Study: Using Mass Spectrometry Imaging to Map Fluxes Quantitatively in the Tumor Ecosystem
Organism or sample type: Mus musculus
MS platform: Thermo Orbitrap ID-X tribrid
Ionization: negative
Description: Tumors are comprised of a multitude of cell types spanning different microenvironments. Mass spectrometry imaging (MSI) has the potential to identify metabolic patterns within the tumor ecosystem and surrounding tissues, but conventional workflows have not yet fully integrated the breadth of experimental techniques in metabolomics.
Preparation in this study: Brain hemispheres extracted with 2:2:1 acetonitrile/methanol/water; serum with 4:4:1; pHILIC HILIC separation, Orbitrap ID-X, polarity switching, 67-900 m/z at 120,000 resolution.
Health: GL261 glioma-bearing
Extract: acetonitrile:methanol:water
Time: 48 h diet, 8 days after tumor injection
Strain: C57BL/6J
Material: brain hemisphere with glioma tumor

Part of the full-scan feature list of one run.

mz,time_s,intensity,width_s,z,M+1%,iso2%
237.125,40,1.9e4,7,-,-,-
896.588,41,3.7e4,13,-,-,-
850.580,41,3.5e4,5,-,-,-
809.511,41,1.9e4,7,-,-,-
265.258,43,3.7e4,8,-,-,-
70.816,43,3.6e4,7,-,-,-
89.024,43,3.3e4,12,-,-,-
295.264,43,2.8e4,13,-,-,-
74.991,43,1.6e4,14,-,-,-
773.532,45,3.9e4,12,-,-,-
325.238,45,3.6e4,7,-,-,-
288.272,45,3.2e4,10,-,-,-
154.063,45,3.0e4,8,-,-,-
70.312,45,2.7e4,10,-,-,-
233.222,45,2.7e4,7,-,-,-
738.504,45,2.5e4,20,-,-,-
267.264,46,3.6e4,8,-,-,-
267.197,46,3.5e4,10,-,-,-
255.124,46,3.4e4,7,-,-,-
286.265,46,2.8e4,10,-,-,-
229.181,46,2.7e4,10,-,-,-
258.234,46,2.1e4,7,-,-,-
237.113,46,2.1e4,8,-,-,-
247.171,46,1.7e4,13,-,-,-
232.218,46,1.6e4,8,-,-,-
769.547,46,1.5e4,12,-,-,-
309.222,48,3.9e4,8,-,-,-
726.542,48,3.7e4,8,-,-,-
227.165,48,3.2e4,7,-,-,-
239.202,48,3.2e4,7,-,-,-
425.306,48,3.2e4,10,-,-,-
749.528,48,3.1e4,15,-,-,-
241.145,48,3.0e4,13,-,-,-
139.113,48,2.6e4,12,-,-,-
173.146,48,1.8e4,5,-,-,-
818.555,48,1.8e4,10,-,-,-
619.288,48,1.7e4,10,-,-,-
459.202,50,3.3e4,8,-,-,-
568.267,50,3.2e4,10,-,-,-
849.604,50,2.7e4,10,-,-,-
